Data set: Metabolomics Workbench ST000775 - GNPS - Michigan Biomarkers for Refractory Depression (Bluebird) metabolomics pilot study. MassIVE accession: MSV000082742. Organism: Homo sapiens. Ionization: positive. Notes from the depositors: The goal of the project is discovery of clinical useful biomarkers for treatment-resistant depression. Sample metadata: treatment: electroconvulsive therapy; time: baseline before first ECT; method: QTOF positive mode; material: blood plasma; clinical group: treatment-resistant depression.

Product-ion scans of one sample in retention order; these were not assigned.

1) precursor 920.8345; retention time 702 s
369.351 6, 623.574 98, 647.578 27, 920.842 100.

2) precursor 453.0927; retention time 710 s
217.017 31, 259.064 100, 453.093 28.

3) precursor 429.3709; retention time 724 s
116.969 2, 149.096 2, 163.112 4, 165.091 20, 175.111 1, 177.091 2, 191.106 3, 195.036 6, 205.122 3, 219.137 2, 235.068 1, 329.005 2, 371.053 13, 371.161 1, 383.330 6, 401.341 1, 411.358 2, 429.370 100.

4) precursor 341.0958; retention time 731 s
151.968 2, 165.071 2, 171.056 4, 217.016 3, 229.041 2, 259.064 40, 341.100 100.

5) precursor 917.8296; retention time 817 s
59.063 5, 613.908 2, 723.568 1, 723.612 1, 822.483 3, 832.583 2, 835.620 1, 835.666 3, 852.533 1, 917.820 100.

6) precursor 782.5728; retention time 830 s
184.073 14, 395.074 1, 509.457 3, 523.467 4, 537.483 3, 599.498 2, 723.485 3, 782.566 100.

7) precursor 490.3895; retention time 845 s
59.063 4, 83.088 4, 100.112 49, 116.968 9, 195.037 39, 196.038 28, 237.084 58, 238.087 59, 253.082 5, 295.132 9, 296.144 14, 430.000 7, 431.123 3, 432.109 10, 455.335 14, 473.288 3, 473.310 5, 490.386 100.

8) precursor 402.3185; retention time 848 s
174.975 15, 214.955 19, 217.020 15, 237.970 43, 239.002 20, 256.964 78, 256.995 20, 260.071 16, 281.958 50, 283.262 17, 307.170 15, 341.945 80, 344.082 36, 367.324 21, 384.338 15, 385.239 18, 385.297 100, 385.338 21.

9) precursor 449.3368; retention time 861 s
59.063 64, 195.035 20, 196.039 6, 197.042 5, 217.019 4, 232.981 6, 239.007 5, 253.088 5, 254.091 4, 272.975 4, 293.008 7, 344.990 7, 361.033 7, 387.084 6, 388.917 5, 388.986 6, 405.031 5, 449.341 100.

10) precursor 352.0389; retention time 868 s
146.874 18, 148.889 26, 195.036 5, 232.983 100, 250.993 18, 292.018 7, 293.005 60, 311.012 10, 352.042 18.

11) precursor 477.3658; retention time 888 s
59.062 39, 195.036 25, 217.017 20, 223.024 15, 259.067 11, 283.223 16, 314.986 13, 345.090 12, 356.950 10, 356.996 8, 357.019 8, 365.100 7, 372.946 8, 417.051 54, 417.163 8, 442.336 9, 460.285 9, 477.368 100.

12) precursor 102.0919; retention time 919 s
60.047 100, 61.067 7, 84.082 7, 102.092 100.

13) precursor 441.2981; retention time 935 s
59.062 5, 158.995 2, 182.994 3, 195.035 3, 217.018 8, 243.019 3, 260.959 4, 261.029 12, 320.964 5, 321.050 4, 321.209 3, 336.978 2, 339.000 3, 364.195 3, 380.954 10, 381.014 11, 383.308 9, 441.298 100.

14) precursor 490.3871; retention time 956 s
59.064 4, 100.113 48, 116.968 5, 195.036 41, 196.039 22, 237.084 59, 238.086 70, 253.086 4, 295.136 6, 296.139 20, 342.009 6, 386.035 8, 391.283 4, 432.097 7, 432.120 14, 455.335 21, 473.323 4, 490.392 100.

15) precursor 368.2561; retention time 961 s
102.092 6, 161.850 9, 195.034 13, 232.982 6, 238.973 15, 247.950 12, 264.018 7, 284.957 6, 307.912 8, 307.941 6, 307.974 25, 308.006 11, 323.954 8, 327.177 10, 333.277 14, 351.219 7, 351.243 13, 368.258 100.

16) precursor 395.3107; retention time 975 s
59.063 14, 98.940 7, 140.987 9, 148.888 7, 195.038 12, 201.044 100, 217.022 6, 219.054 6, 232.982 39, 250.992 7, 269.034 9, 290.937 6, 293.004 13, 294.007 7, 314.993 6, 334.968 9, 335.051 45, 336.062 7.

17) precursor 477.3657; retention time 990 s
59.063 41, 195.037 31, 217.018 16, 254.891 14, 259.066 11, 296.928 7, 298.892 12, 314.985 22, 345.103 14, 356.924 20, 357.022 11, 365.103 8, 372.945 17, 372.981 10, 374.931 8, 416.982 22, 417.053 67, 477.370 100.

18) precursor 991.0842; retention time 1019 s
603.027 100, 797.055 88, 973.076 27.

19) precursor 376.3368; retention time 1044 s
98.975 5, 256.964 100, 267.267 14, 274.975 14, 314.985 5, 315.998 43, 341.268 9, 341.304 63, 359.317 38.

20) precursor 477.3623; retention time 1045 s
59.062 73, 195.034 51, 241.107 28, 283.227 25, 298.889 30, 313.016 21, 314.985 52, 330.927 22, 345.095 34, 356.950 42, 356.999 42, 372.943 27, 372.989 30, 416.974 100, 417.048 95, 417.147 31, 441.105 21, 460.280 52.

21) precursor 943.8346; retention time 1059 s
59.063 5, 619.248 1, 625.876 1, 781.563 1, 823.812 1, 839.538 1, 839.816 1, 881.870 1, 883.544 1, 883.575 1, 883.601 1, 883.765 1, 883.844 2, 884.604 1, 896.500 1, 926.583 1, 926.629 2, 943.841 100.

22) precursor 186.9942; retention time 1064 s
104.993 100, 127.956 11, 169.967 16, 186.994 30.

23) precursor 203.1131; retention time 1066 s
82.998 100, 101.009 92, 101.950 16, 102.006 5, 111.005 13, 119.020 13, 142.035 7, 143.018 14, 143.026 4, 143.033 10, 143.055 77, 161.065 16, 167.082 4, 203.111 35.

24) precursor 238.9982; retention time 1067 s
59.050 3, 80.949 4, 88.934 3, 105.032 10, 116.967 21, 117.972 7, 118.975 3, 119.082 2, 136.979 4, 152.892 3, 163.076 13, 178.966 3, 180.976 17, 196.038 8, 197.041 17, 221.155 4, 222.149 2, 238.999 100.

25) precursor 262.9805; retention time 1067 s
82.998 31, 98.976 8, 101.009 59, 101.949 12, 104.993 71, 116.968 9, 119.020 7, 142.976 8, 143.019 36, 143.055 70, 161.066 17, 162.006 12, 180.980 12, 195.035 14, 203.077 38, 203.113 36, 220.971 6, 262.981 100.

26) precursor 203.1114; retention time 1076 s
82.999 100, 84.002 4, 95.062 5, 96.069 4, 101.009 98, 111.007 9, 119.018 12, 125.070 12, 143.020 23, 143.036 10, 143.056 66, 155.084 6, 161.030 4, 161.066 18, 167.077 12, 185.093 12, 203.111 29.

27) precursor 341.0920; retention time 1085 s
59.062 26, 98.977 81, 152.063 54, 158.902 66, 159.001 35, 214.955 87, 218.950 29, 219.012 41, 220.939 85, 229.044 100, 236.940 25, 236.974 35, 258.962 27, 260.950 27, 280.999 27, 296.968 49, 322.997 23, 323.273 23.

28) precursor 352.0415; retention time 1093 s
146.873 24, 148.889 25, 232.983 100, 250.995 21, 269.003 5, 274.940 6, 292.018 10, 293.003 80, 311.019 12, 352.038 15.

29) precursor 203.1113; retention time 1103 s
82.999 93, 101.008 100, 101.954 5, 111.005 7, 119.017 6, 125.024 5, 125.070 5, 143.019 28, 143.055 79, 155.082 7, 161.032 6, 161.066 17, 167.081 7, 185.088 6, 186.109 5, 203.109 24.

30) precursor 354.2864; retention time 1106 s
59.063 8, 99.040 9, 101.098 14, 103.077 44, 146.874 15, 148.888 26, 175.132 25, 232.980 60, 233.986 47, 271.938 18, 273.258 13, 293.003 12, 294.014 37, 295.039 8, 312.020 13, 319.256 17, 337.267 9, 354.282 100.

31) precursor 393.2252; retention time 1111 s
149.022 88, 216.952 42, 232.985 26, 234.886 27, 256.969 40, 270.963 32, 270.988 17, 271.939 29, 272.861 20, 272.952 100, 288.966 24, 290.852 15, 293.005 15, 348.884 29, 352.045 16, 374.933 47, 374.949 34, 376.257 29.

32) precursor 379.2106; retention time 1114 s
154.932 9, 172.942 8, 196.943 11, 214.954 100, 232.964 10, 256.965 24, 257.000 12, 257.968 5, 258.961 37, 275.012 8, 276.968 6, 319.001 7.

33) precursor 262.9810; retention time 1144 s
82.999 48, 98.977 10, 101.009 85, 101.950 9, 101.972 9, 104.993 38, 116.968 12, 143.019 57, 143.055 100, 161.027 11, 161.066 17, 162.008 13, 180.979 8, 195.036 23, 203.039 15, 203.078 50, 203.113 49, 262.982 69.
